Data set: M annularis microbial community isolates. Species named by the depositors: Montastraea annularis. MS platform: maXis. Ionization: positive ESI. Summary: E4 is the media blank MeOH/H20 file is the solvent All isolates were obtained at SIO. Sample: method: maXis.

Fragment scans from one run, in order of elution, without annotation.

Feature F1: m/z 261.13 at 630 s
{"peaks": [[261.13, 100], [259.16, 21], [259.11, 18], [248.14, 25], [244.25, 7], [235.10, 25], [218.94, 16], [217.65, 31], [158.88, 14], [96.06, 15]]}

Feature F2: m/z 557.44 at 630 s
{"peaks": [[557.53, 24], [557.44, 100], [555.35, 19], [554.87, 19], [554.42, 20], [444.76, 22], [352.90, 21], [341.18, 19], [222.91, 26], [158.96, 41]]}

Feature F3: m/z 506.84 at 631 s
{"peaks": [[504.31, 76], [481.99, 56], [422.81, 45], [420.84, 45], [402.83, 51], [371.16, 100], [368.86, 45], [346.81, 46], [301.21, 52], [145.11, 54]]}

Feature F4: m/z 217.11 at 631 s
{"peaks": [[217.18, 14], [217.11, 100], [215.16, 16], [215.09, 12], [202.65, 13], [200.93, 20], [200.15, 13], [179.21, 14], [166.24, 12], [141.61, 13]]}

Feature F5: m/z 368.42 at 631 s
{"peaks": [[368.48, 26], [368.42, 100], [366.13, 35], [337.61, 40], [325.14, 24], [302.88, 24], [268.60, 24], [240.92, 32], [189.16, 26], [174.14, 28]]}

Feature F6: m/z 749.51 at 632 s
{"peaks": [[749.51, 100], [733.70, 41], [663.72, 46], [658.76, 39], [580.56, 45], [545.74, 44], [474.95, 45], [462.88, 36], [413.26, 37], [382.31, 56]]}

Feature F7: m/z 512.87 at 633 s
{"peaks": [[510.35, 100], [489.83, 82], [487.15, 88], [413.26, 98], [381.31, 82], [361.85, 90], [309.91, 80], [282.15, 80], [157.13, 86], [129.86, 78]]}

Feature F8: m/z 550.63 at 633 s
{"peaks": [[550.63, 100], [506.82, 14], [481.27, 14], [451.78, 16], [376.85, 14], [298.34, 17], [275.89, 17], [243.95, 14], [220.94, 20], [156.09, 15]]}

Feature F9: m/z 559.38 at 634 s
{"peaks": [[559.43, 64], [559.38, 66], [557.45, 69], [464.78, 62], [444.89, 100], [429.87, 68], [400.84, 60], [381.88, 61], [290.92, 60], [260.48, 90]]}

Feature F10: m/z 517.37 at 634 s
{"peaks": [[517.37, 69], [515.39, 44], [515.34, 100], [452.83, 40], [383.84, 72], [382.83, 39], [381.17, 44], [346.92, 38], [314.32, 43], [300.90, 53]]}

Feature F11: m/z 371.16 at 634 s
{"peaks": [[371.16, 62], [369.29, 44], [368.42, 100], [349.11, 27], [300.87, 30], [256.87, 26], [127.15, 26], [118.74, 17]]}

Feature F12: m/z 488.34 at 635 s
{"peaks": [[488.33, 51], [486.35, 100], [485.39, 62], [430.84, 54], [392.87, 45], [390.22, 45], [357.10, 44], [295.04, 70], [215.14, 46], [139.12, 56]]}

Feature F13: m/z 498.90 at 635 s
{"peaks": [[499.22, 38], [497.32, 53], [456.27, 37], [450.84, 37], [420.85, 41], [397.81, 45], [324.87, 40], [322.87, 38], [226.95, 100], [158.97, 39]]}

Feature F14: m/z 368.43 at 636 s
{"peaks": [[368.46, 14], [368.42, 100], [358.89, 16], [329.24, 17], [320.94, 14], [301.89, 14], [252.88, 21], [234.91, 15], [195.41, 17], [184.89, 21]]}

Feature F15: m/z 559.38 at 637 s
{"peaks": [[559.44, 46], [559.38, 66], [557.34, 40], [526.73, 46], [467.85, 59], [446.88, 36], [444.88, 100], [416.89, 37], [376.90, 62], [264.90, 44]]}

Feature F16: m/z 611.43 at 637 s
{"peaks": [[611.45, 100], [609.35, 44], [608.95, 46], [608.46, 36], [547.77, 34], [511.82, 43], [455.13, 36], [454.79, 38], [387.23, 35], [319.87, 34]]}

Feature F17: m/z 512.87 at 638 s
{"peaks": [[510.34, 91], [469.83, 93], [450.86, 93], [443.27, 84], [383.83, 93], [382.83, 98], [376.91, 89], [360.89, 96], [346.88, 100], [164.80, 82]]}

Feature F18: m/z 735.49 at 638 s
{"peaks": [[735.52, 68], [735.47, 45], [735.36, 51], [733.55, 100], [702.71, 38], [661.81, 36], [656.75, 56], [174.93, 42], [158.97, 38], [132.99, 44]]}

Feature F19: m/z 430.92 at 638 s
{"peaks": [[429.28, 26], [390.21, 12], [386.86, 13], [385.86, 24], [371.16, 11], [368.88, 11], [311.29, 12], [227.96, 12], [226.95, 100], [117.09, 14]]}

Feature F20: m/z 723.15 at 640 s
{"peaks": [[723.45, 54], [723.14, 100], [721.48, 91], [672.75, 49], [618.84, 36], [568.76, 35], [469.84, 40], [278.28, 35], [231.71, 39], [174.13, 38]]}

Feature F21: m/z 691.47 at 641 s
{"peaks": [[691.46, 64], [689.53, 100], [688.40, 48], [625.75, 46], [515.25, 40], [494.80, 53], [420.80, 60], [242.92, 40], [240.92, 38], [238.94, 40]]}

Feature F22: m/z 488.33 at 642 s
{"peaks": [[488.34, 100], [486.39, 58], [485.35, 59], [398.87, 46], [376.90, 42], [375.79, 46], [352.91, 44], [271.03, 41], [204.49, 50], [140.74, 46]]}

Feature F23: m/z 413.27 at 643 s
{"peaks": [[413.27, 100], [386.91, 38], [384.79, 34], [382.87, 35], [371.16, 39], [368.88, 48], [332.86, 32], [301.90, 38], [192.72, 32], [170.99, 37]]}

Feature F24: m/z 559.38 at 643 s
{"peaks": [[559.20, 37], [557.43, 54], [557.27, 48], [498.79, 44], [444.88, 44], [424.89, 48], [382.84, 38], [368.83, 36], [240.92, 100], [226.98, 37]]}

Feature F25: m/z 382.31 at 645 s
{"peaks": [[382.26, 90], [364.85, 75], [363.87, 86], [313.18, 100], [311.25, 73], [283.23, 80], [278.90, 69], [266.89, 78], [217.08, 90], [158.97, 92]]}

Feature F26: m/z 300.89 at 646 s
{"peaks": [[299.30, 80], [298.35, 63], [289.70, 76], [254.88, 59], [246.44, 87], [212.23, 83], [211.12, 80], [184.90, 100], [149.13, 98], [129.98, 83]]}

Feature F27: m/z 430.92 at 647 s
{"peaks": [[428.32, 23], [386.89, 24], [375.19, 25], [368.88, 37], [320.90, 23], [287.17, 22], [226.95, 100], [226.53, 30], [173.08, 22], [158.96, 38]]}

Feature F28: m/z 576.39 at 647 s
{"peaks": [[576.39, 100], [573.40, 53], [573.39, 61], [498.83, 43], [460.80, 49], [444.89, 70], [391.85, 50], [378.89, 45], [330.88, 46], [308.91, 44]]}

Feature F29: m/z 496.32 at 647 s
{"peaks": [[496.34, 50], [494.75, 41], [494.56, 45], [436.86, 35], [429.86, 40], [228.00, 43], [226.95, 100], [202.08, 40], [158.96, 44], [150.97, 34]]}

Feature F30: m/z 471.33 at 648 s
{"peaks": [[471.11, 100], [469.40, 39], [468.63, 38], [398.86, 37], [314.09, 47], [269.98, 41], [266.96, 58], [226.98, 40], [201.09, 43], [116.06, 44]]}

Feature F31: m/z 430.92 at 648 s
{"peaks": [[431.27, 18], [429.32, 15], [368.87, 14], [357.41, 14], [311.29, 17], [303.20, 14], [241.12, 16], [226.95, 100], [158.96, 42], [104.64, 16]]}

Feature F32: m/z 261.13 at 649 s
{"peaks": [[261.18, 30], [261.13, 100], [259.16, 36], [259.12, 43], [228.29, 6], [195.12, 44], [192.87, 32], [105.05, 22]]}

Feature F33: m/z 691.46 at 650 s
{"peaks": [[691.46, 100], [689.53, 48], [689.02, 47], [630.74, 41], [488.90, 47], [472.83, 41], [464.89, 50], [357.16, 50], [350.83, 45], [226.96, 47]]}

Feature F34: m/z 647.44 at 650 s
{"peaks": [[647.43, 81], [645.49, 100], [582.79, 45], [576.85, 50], [557.25, 46], [486.82, 47], [474.37, 47], [472.80, 57], [405.83, 44], [228.96, 51]]}

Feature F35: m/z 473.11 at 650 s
{"peaks": [[473.45, 40], [473.10, 62], [471.34, 100], [471.28, 44], [408.90, 45], [401.93, 46], [377.21, 38], [302.89, 42], [226.95, 48], [172.12, 48]]}

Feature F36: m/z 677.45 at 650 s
{"peaks": [[677.45, 95], [675.46, 100], [640.95, 49], [574.24, 50], [456.85, 43], [381.82, 51], [289.77, 46], [265.97, 45], [238.88, 50], [157.98, 45]]}

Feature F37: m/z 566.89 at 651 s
{"peaks": [[565.33, 32], [564.37, 45], [458.84, 82], [430.92, 40], [362.93, 100], [300.89, 36], [294.94, 34], [208.16, 32], [158.97, 60], [140.25, 32]]}

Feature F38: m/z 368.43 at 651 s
{"peaks": [[368.43, 100], [368.37, 39], [366.43, 37], [284.29, 35], [279.73, 45], [268.26, 43], [227.17, 56], [222.91, 47], [184.89, 34], [172.11, 34]]}

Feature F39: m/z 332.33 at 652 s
{"peaks": [[332.33, 100], [332.21, 21], [330.24, 24], [265.98, 29], [265.88, 23], [240.27, 26], [184.63, 30], [158.96, 25], [145.96, 28], [113.86, 26]]}

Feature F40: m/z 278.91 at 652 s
{"peaks": [[277.18, 39], [258.06, 42], [256.06, 100], [254.06, 44], [242.92, 38], [240.05, 38], [222.01, 52], [195.90, 41], [145.10, 46], [136.23, 39]]}

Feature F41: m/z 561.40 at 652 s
{"peaks": [[561.40, 45], [561.38, 33], [559.43, 42], [559.39, 100], [559.12, 38], [478.78, 32], [468.44, 35], [330.89, 42], [215.08, 30], [155.11, 35]]}

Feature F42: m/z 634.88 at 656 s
{"peaks": [[633.12, 44], [632.83, 40], [631.43, 54], [581.28, 51], [528.81, 50], [430.91, 51], [406.18, 46], [292.92, 45], [226.95, 88], [158.96, 100]]}

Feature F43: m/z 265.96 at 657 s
{"peaks": [[266.24, 31], [266.12, 41], [264.19, 40], [252.13, 31], [227.00, 45], [218.94, 30], [202.89, 35], [156.89, 27], [134.09, 40], [129.99, 100]]}

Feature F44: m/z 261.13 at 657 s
{"peaks": [[261.36, 5], [261.13, 100], [259.12, 13], [246.12, 21], [232.30, 18], [161.11, 12]]}

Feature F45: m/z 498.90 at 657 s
{"peaks": [[497.34, 29], [496.58, 25], [436.86, 23], [390.87, 19], [362.92, 17], [322.87, 17], [280.86, 17], [226.95, 100], [158.96, 19], [135.11, 23]]}

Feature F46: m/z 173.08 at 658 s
{"peaks": [[173.08, 100], [171.37, 29], [171.11, 85], [161.21, 34], [160.63, 39], [160.09, 27], [158.09, 85], [157.09, 100], [156.07, 71], [126.98, 76]]}

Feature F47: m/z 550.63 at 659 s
{"peaks": [[550.63, 100], [550.37, 28], [547.36, 23], [439.53, 28], [243.94, 19], [241.92, 20], [208.10, 23], [183.36, 21], [158.96, 28], [106.95, 19]]}

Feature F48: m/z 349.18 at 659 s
{"peaks": [[349.27, 48], [349.18, 95], [336.08, 33], [333.27, 39], [311.21, 35], [283.93, 50], [279.03, 48], [238.91, 40], [226.96, 100], [213.95, 30]]}

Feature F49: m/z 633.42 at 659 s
{"peaks": [[633.46, 65], [631.44, 54], [631.19, 68], [430.92, 57], [425.26, 43], [402.76, 46], [362.92, 81], [226.96, 49], [184.90, 48], [158.97, 100]]}

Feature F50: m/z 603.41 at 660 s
{"peaks": [[603.55, 36], [603.41, 100], [601.47, 57], [601.43, 42], [600.40, 30], [531.30, 31], [356.84, 29], [342.85, 28], [324.84, 28], [222.91, 31]]}

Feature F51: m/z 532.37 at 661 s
{"peaks": [[532.35, 100], [530.37, 56], [530.28, 57], [417.90, 58], [322.88, 59], [262.91, 49], [243.97, 51], [226.95, 65], [222.91, 51], [158.97, 54]]}

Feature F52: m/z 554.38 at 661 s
{"peaks": [[554.38, 100], [552.88, 55], [552.37, 52], [551.64, 76], [519.84, 45], [488.99, 56], [330.89, 49], [311.01, 47], [281.95, 47], [226.95, 67]]}

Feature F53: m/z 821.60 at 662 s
{"peaks": [[821.60, 100], [731.22, 50], [724.77, 44], [713.54, 43], [696.76, 43], [563.49, 47], [554.38, 51], [388.18, 43], [302.21, 49], [264.18, 47]]}

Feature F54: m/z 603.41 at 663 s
{"peaks": [[603.45, 49], [603.41, 100], [601.48, 32], [601.44, 41], [558.77, 24], [490.75, 25], [409.03, 27], [265.96, 22], [184.89, 23], [129.98, 26]]}

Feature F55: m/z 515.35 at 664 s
{"peaks": [[515.36, 100], [512.80, 48], [404.83, 62], [402.80, 56], [379.91, 53], [309.98, 56], [258.05, 52], [246.86, 49], [218.93, 53], [158.97, 51]]}

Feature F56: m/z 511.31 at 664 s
{"peaks": [[511.37, 93], [474.32, 100], [468.88, 89], [450.81, 75], [422.81, 77], [420.83, 79], [382.86, 77], [360.88, 86], [271.00, 95], [133.26, 74]]}

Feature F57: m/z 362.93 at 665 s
{"peaks": [[363.25, 20], [361.15, 8], [360.36, 9], [300.89, 10], [294.95, 10], [282.87, 8], [226.95, 100], [177.62, 12], [173.04, 8], [158.97, 66]]}

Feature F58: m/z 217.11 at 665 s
{"peaks": [[217.10, 100], [215.13, 21], [202.15, 27], [200.93, 6], [104.54, 37]]}

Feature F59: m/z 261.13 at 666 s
{"peaks": [[261.16, 20], [261.13, 100], [261.08, 16], [259.11, 15], [248.14, 15], [221.14, 16], [208.12, 16], [199.14, 22], [149.71, 23], [124.91, 15]]}

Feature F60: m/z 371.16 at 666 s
{"peaks": [[371.17, 100], [369.29, 22], [368.43, 35], [324.33, 29], [310.31, 25], [301.20, 22], [282.64, 21], [178.01, 25], [149.55, 26], [135.00, 22]]}
